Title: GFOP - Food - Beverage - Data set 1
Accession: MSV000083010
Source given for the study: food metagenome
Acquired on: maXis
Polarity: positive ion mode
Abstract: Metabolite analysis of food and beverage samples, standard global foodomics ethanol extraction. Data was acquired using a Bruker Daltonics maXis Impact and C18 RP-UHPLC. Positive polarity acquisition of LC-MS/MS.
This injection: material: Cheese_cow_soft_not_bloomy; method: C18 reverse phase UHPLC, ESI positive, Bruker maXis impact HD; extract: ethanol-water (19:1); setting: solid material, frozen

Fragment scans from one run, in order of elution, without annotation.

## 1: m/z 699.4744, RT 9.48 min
{"ions": [[699.4776, 1000]]}

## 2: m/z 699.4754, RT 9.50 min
{"ions": [[699.4781, 1000]]}

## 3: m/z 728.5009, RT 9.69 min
{"ions": [[447.3005, 25], [728.4990, 1000]]}

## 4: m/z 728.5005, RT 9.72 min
{"ions": [[117.0911, 21], [186.1234, 16], [233.1762, 18], [563.3781, 26], [728.5000, 1000]]}

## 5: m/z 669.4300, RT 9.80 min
{"ions": [[622.0358, 41], [646.4283, 111], [646.9295, 55], [647.4221, 32], [667.4037, 125], [669.4305, 1000]]}

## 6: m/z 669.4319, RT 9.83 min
{"ions": [[87.0452, 32], [115.0741, 28], [311.2899, 36], [622.0320, 50], [646.4271, 81], [646.9260, 85], [647.4318, 41], [667.4064, 136], [669.4316, 1000]]}

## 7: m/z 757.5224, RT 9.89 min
{"ions": [[184.0695, 26], [447.2943, 30], [755.4546, 36], [757.5196, 1000]]}

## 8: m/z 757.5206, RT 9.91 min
{"ions": [[117.0913, 36], [157.1037, 14], [175.1346, 11], [184.0756, 16], [284.8082, 18], [389.2523, 12], [447.3023, 18], [563.3781, 12], [679.4586, 12], [755.4628, 36], [757.5201, 1000]]}

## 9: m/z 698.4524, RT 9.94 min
{"ions": [[675.9465, 43], [698.4510, 1000]]}

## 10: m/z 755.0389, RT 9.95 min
{"ions": [[157.1030, 817], [184.0725, 808], [447.2987, 846], [621.4274, 943], [737.5123, 1000]]}

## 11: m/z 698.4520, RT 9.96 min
{"ions": [[87.0458, 20], [675.4469, 87], [675.9460, 60], [698.4522, 1000]]}

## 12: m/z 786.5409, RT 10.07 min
{"ions": [[157.1026, 30], [184.0740, 91], [186.1261, 22], [284.8201, 35], [563.3759, 28], [786.5400, 1000]]}

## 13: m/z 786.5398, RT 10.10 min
{"ions": [[117.0905, 27], [157.1044, 16], [184.0703, 50], [186.1220, 12], [244.1587, 11], [389.2456, 10], [447.2968, 20], [505.3412, 19], [563.3839, 12], [679.4646, 11], [786.5392, 1000]]}

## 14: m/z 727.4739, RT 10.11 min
{"ions": [[704.4785, 55], [704.9714, 47], [727.4715, 1000]]}

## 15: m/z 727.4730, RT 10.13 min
{"ions": [[359.2019, 20], [704.4717, 87], [704.9725, 45], [705.4733, 15], [727.4748, 1000]]}

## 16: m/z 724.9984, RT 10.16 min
{"ions": [[475.2861, 228], [704.4673, 1000], [704.9750, 591]]}

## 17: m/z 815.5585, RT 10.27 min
{"ions": [[184.0736, 30], [186.1231, 24], [389.2412, 22], [563.3694, 24], [815.5608, 1000]]}

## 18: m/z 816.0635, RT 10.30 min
{"ions": [[117.0915, 10], [184.0697, 24], [190.9022, 12], [244.1672, 16], [337.1060, 12], [389.2516, 14], [447.2940, 15], [448.2962, 13], [505.3407, 16], [563.3820, 13], [621.4108, 13], [679.4658, 17], [814.5575, 48], [816.0640, 1000]]}

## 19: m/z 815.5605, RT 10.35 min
{"ions": [[117.0885, 7], [157.1042, 16], [175.1339, 10], [184.0721, 14], [186.1248, 12], [215.1456, 8], [447.3004, 18], [505.3338, 15], [506.3328, 7], [563.3734, 12], [600.2239, 6], [621.4202, 7], [679.4380, 7], [680.4716, 9], [737.5031, 13], [815.5613, 1000]]}

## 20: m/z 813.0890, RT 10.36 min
{"ions": [[117.0924, 453], [157.1186, 260], [184.0693, 264], [233.1720, 347], [389.2522, 598], [447.2909, 553], [505.3291, 296], [563.3787, 354], [621.4215, 1000], [737.5217, 415]]}

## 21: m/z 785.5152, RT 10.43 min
{"ions": [[87.0452, 17], [184.0742, 44], [229.1444, 16], [475.2910, 33], [533.3261, 18], [591.3718, 23], [707.4626, 31], [762.5016, 40], [763.0214, 18], [763.5131, 24], [785.5128, 1000]]}

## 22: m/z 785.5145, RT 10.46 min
{"ions": [[87.0431, 12], [184.0724, 27], [341.1967, 11], [417.2466, 28], [475.2876, 30], [533.3349, 19], [591.3614, 17], [592.3809, 12], [649.4219, 16], [705.4427, 12], [708.4544, 13], [762.5064, 24], [763.0075, 17], [763.5114, 20], [765.4979, 16], [783.0303, 13], [785.5145, 1000]]}

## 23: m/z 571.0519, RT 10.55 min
{"ions": [[570.0557, 67], [570.3878, 43], [570.6438, 63], [570.7175, 1000], [571.0531, 968], [571.3870, 618]]}

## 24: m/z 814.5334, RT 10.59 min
{"ions": [[87.0449, 27], [99.0836, 18], [206.1413, 17], [341.1919, 14], [417.2466, 16], [475.2854, 19], [533.3271, 30], [707.4633, 17], [766.5029, 19], [791.5319, 29], [792.0323, 18], [812.5646, 16], [814.5355, 1000]]}

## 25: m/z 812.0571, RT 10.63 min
{"ions": [[157.1239, 595], [399.2378, 457], [417.2416, 717], [475.2920, 769], [533.3278, 1000], [707.4583, 451], [708.4594, 451], [791.5280, 763], [792.0347, 630], [792.5438, 746]]}

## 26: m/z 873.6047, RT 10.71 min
{"ions": [[117.0933, 19], [215.1421, 16], [389.2415, 16], [447.2930, 22], [563.3759, 16], [621.4251, 17], [679.4583, 16], [680.4662, 17], [737.5002, 37], [795.5483, 18], [873.6051, 1000]]}

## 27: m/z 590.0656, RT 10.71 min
{"ions": [[365.1037, 60], [587.5497, 81], [590.0643, 1000]]}

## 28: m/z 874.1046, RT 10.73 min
{"ions": [[117.0914, 20], [157.1023, 13], [186.1240, 13], [389.2547, 24], [447.2874, 21], [505.3291, 18], [563.3752, 24], [621.4200, 22], [679.4691, 17], [737.5042, 19], [738.4973, 9], [795.5495, 11], [871.1293, 9], [872.5961, 70], [874.1055, 1000]]}

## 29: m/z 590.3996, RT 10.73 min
{"ions": [[587.5518, 76], [588.5568, 38], [590.3994, 1000]]}

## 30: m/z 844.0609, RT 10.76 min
{"ions": [[87.0450, 22], [200.1132, 18], [203.1265, 14], [417.2446, 15], [475.2875, 15], [533.3330, 23], [591.3676, 21], [707.4548, 12], [820.5472, 18], [821.0527, 31], [821.5687, 15], [823.5662, 17], [841.5677, 20], [844.0588, 1000]]}

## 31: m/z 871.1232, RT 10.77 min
{"ions": [[117.0894, 650], [157.1027, 515], [175.1153, 408], [175.1354, 461], [186.1216, 403], [313.1989, 543], [365.1098, 437], [389.2538, 835], [447.2898, 379], [505.3318, 971], [563.3766, 957], [621.4234, 1000], [679.4605, 641], [680.4674, 485], [737.5032, 520], [795.5513, 408], [853.5872, 539], [854.5975, 374]]}

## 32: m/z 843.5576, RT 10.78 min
{"ions": [[87.0450, 12], [200.1250, 20], [319.2146, 13], [359.2090, 15], [417.2465, 26], [475.2930, 25], [533.3326, 29], [591.3750, 15], [649.4180, 12], [707.4513, 12], [708.4619, 14], [765.5040, 18], [820.5501, 21], [821.0626, 16], [821.5625, 19], [823.5441, 16], [841.0692, 13], [843.5566, 1000]]}

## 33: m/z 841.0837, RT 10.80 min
{"ions": [[99.0792, 535], [117.0909, 518], [145.0871, 350], [359.2038, 429], [417.2440, 1000], [475.2897, 704], [533.3375, 788], [591.3713, 743], [707.4667, 513], [708.4529, 389], [765.5018, 810], [820.5480, 730], [821.0580, 429], [821.5564, 367], [823.5527, 425], [841.0819, 447]]}

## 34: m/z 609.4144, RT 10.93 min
{"ions": [[280.2624, 33], [282.2903, 25], [310.3122, 23], [409.2592, 20], [563.3931, 22], [607.5263, 29], [609.4140, 1000]]}

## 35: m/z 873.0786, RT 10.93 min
{"ions": [[87.0439, 20], [200.1223, 20], [235.1586, 13], [417.2461, 30], [475.2927, 27], [533.3328, 24], [534.3361, 12], [591.3757, 31], [649.4058, 26], [707.4627, 13], [765.4911, 16], [766.4965, 13], [823.5410, 11], [824.5515, 12], [850.0692, 12], [850.5865, 18], [870.0905, 13], [873.0799, 1000]]}

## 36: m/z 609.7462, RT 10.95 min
{"ions": [[268.8163, 16], [310.3163, 19], [331.2042, 15], [389.2517, 18], [438.2887, 29], [447.3000, 27], [505.3252, 16], [563.3826, 22], [607.4147, 15], [609.7480, 1000]]}

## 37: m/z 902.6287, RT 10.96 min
{"ions": [[157.1203, 12], [175.1334, 13], [186.1265, 18], [215.1473, 15], [233.1749, 11], [389.2535, 12], [447.2899, 19], [505.3333, 13], [563.3563, 10], [621.4257, 10], [679.4776, 26], [737.5043, 18], [738.5053, 9], [795.5560, 11], [872.5768, 11], [873.0812, 14], [873.5874, 11], [902.6241, 1000]]}

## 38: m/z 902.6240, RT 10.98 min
{"ions": [[117.0902, 17], [157.1063, 18], [244.1652, 13], [389.2507, 12], [447.2982, 12], [505.3387, 18], [563.3682, 23], [621.4218, 17], [622.4272, 12], [679.4516, 20], [737.4948, 19], [738.5070, 10], [795.5455, 19], [797.5507, 11], [872.5788, 11], [873.0759, 13], [873.5802, 11], [902.6232, 1000]]}

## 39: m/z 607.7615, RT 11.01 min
{"ions": [[409.2549, 323], [447.2904, 416], [563.3692, 618], [604.4437, 336], [605.3875, 386], [605.4287, 1000]]}

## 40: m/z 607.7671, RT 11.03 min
{"ions": [[324.2888, 500], [389.2525, 430], [447.2885, 411], [505.3391, 369], [605.4292, 1000]]}

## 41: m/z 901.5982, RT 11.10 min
{"ions": [[87.0434, 12], [115.0765, 11], [287.1854, 10], [417.2431, 15], [475.2854, 15], [476.2996, 13], [533.3330, 27], [591.3745, 25], [649.4110, 14], [707.4621, 33], [766.5027, 12], [815.0373, 10], [823.5411, 10], [878.5896, 20], [881.5861, 12], [899.1128, 15], [899.6315, 18], [901.5981, 1000]]}

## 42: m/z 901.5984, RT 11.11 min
{"ions": [[87.0452, 14], [157.1235, 14], [200.1214, 16], [261.1663, 10], [359.2079, 16], [417.2448, 29], [475.2842, 25], [533.3381, 31], [591.3702, 21], [649.4095, 26], [707.4671, 24], [765.5047, 18], [823.5432, 14], [878.5900, 17], [881.6037, 14], [899.1282, 13], [899.6305, 19], [901.5967, 1000]]}

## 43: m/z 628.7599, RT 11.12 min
{"ions": [[457.2004, 41], [513.2492, 54], [626.4070, 60], [628.7604, 1000]]}

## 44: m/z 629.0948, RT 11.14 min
{"ions": [[365.1077, 33], [447.2864, 28], [448.3029, 20], [505.3281, 18], [514.2655, 22], [563.3762, 31], [627.3675, 20], [629.0942, 1000]]}

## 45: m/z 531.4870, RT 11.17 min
{"ions": [[365.1105, 147], [426.7967, 28], [531.4879, 1000]]}

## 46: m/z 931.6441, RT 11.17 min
{"ions": [[389.2495, 19], [505.3345, 21], [563.3757, 18], [680.4718, 16], [737.5134, 18], [912.6017, 15], [931.6467, 1000]]}

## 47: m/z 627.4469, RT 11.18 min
{"ions": [[117.0901, 128], [351.2247, 115], [389.2587, 140], [409.2603, 159], [438.2862, 202], [447.2946, 219], [467.3134, 105], [478.0002, 129], [505.3364, 190], [542.0212, 144], [563.3754, 128], [621.4100, 99], [623.0394, 98], [624.0333, 1000], [624.3863, 312], [625.0309, 154], [625.3030, 115], [625.4030, 143]]}

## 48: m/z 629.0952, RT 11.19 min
{"ions": [[175.1303, 15], [351.2185, 9], [380.2413, 12], [389.2495, 9], [409.2767, 13], [447.2942, 19], [467.3094, 16], [496.3319, 9], [505.3337, 13], [525.3437, 12], [621.4288, 17], [626.3137, 9], [629.0945, 1000]]}

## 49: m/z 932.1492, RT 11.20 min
{"ions": [[157.1263, 17], [175.1305, 14], [233.1760, 12], [389.2603, 11], [563.3707, 19], [621.4135, 14], [679.4667, 15], [737.5228, 22], [795.5390, 16], [930.6251, 110], [932.1463, 1000]]}

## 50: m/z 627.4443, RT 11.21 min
{"ions": [[117.0899, 126], [186.1225, 117], [313.2008, 86], [380.2454, 113], [389.2515, 137], [409.2674, 107], [438.2834, 100], [447.2950, 210], [496.3312, 115], [505.3331, 127], [542.0035, 116], [621.4174, 131], [623.0337, 100], [624.0344, 1000], [624.3817, 333], [625.0391, 111], [625.3032, 156], [625.3887, 145]]}

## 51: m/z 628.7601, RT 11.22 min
{"ions": [[117.0919, 12], [157.1003, 7], [331.2093, 8], [380.2457, 14], [389.2490, 13], [409.2714, 12], [438.2939, 7], [447.2936, 15], [467.3051, 8], [467.8022, 9], [496.3325, 7], [505.3371, 17], [506.3313, 8], [563.3735, 10], [621.4217, 13], [625.3065, 13], [625.3931, 18], [628.7594, 1000]]}

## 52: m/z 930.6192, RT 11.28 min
{"ions": [[87.0441, 13], [115.0751, 16], [117.0884, 17], [175.1335, 12], [200.1229, 21], [447.2914, 12], [475.2786, 21], [533.3287, 28], [591.3790, 12], [592.3792, 14], [649.4203, 22], [679.4641, 15], [707.4597, 30], [765.4940, 18], [795.5490, 12], [928.1369, 17], [928.6447, 30], [930.6187, 1000]]}

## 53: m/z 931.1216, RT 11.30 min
{"ions": [[87.0450, 29], [157.1229, 11], [229.1424, 11], [417.2437, 14], [475.2874, 13], [533.3345, 17], [591.3895, 17], [649.4122, 22], [650.4169, 13], [707.4547, 19], [765.5149, 16], [823.5453, 13], [907.6078, 9], [908.1108, 12], [928.1497, 11], [928.6456, 22], [929.1588, 17], [931.1209, 1000]]}

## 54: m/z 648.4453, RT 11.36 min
{"ions": [[233.1743, 22], [409.2809, 24], [447.2921, 25], [563.3786, 29], [648.4438, 1000]]}

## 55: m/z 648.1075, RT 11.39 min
{"ions": [[365.0987, 17], [389.2471, 16], [409.2711, 17], [438.2866, 21], [447.2959, 25], [505.3248, 22], [621.4092, 18], [648.1077, 1000]]}

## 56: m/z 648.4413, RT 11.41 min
{"ions": [[99.0783, 11], [134.0174, 9], [389.2470, 20], [438.2888, 14], [447.2944, 16], [467.3083, 18], [496.8317, 11], [505.3365, 11], [525.3610, 10], [563.3774, 22], [564.3871, 9], [621.4213, 9], [632.4155, 10], [648.4412, 1000]]}

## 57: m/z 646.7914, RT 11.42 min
{"ions": [[371.2411, 644], [389.2480, 945], [437.2766, 555], [447.2853, 1000], [467.3167, 767], [467.8140, 644], [496.8385, 726], [563.3781, 993], [621.4186, 623]]}

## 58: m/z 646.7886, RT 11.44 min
{"ions": [[117.0904, 393], [175.1340, 638], [186.1264, 371], [380.2451, 415], [389.2523, 906], [409.2679, 562], [438.2935, 777], [447.2934, 835], [467.3092, 504], [505.3358, 1000], [563.3782, 496], [591.3786, 348], [621.4155, 719], [632.0832, 665], [632.4170, 750], [632.7498, 674], [643.7941, 402]]}

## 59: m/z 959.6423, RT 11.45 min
{"ions": [[200.1204, 25], [591.3613, 23], [823.5383, 23], [881.5717, 22], [957.6447, 25], [959.6401, 1000]]}

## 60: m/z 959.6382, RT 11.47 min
{"ions": [[175.1324, 25], [200.1180, 20], [475.2867, 33], [591.3671, 37], [649.4154, 36], [679.4559, 29], [707.4557, 24], [765.4734, 22], [823.5383, 31], [957.1566, 28], [957.6649, 36], [959.6407, 1000]]}
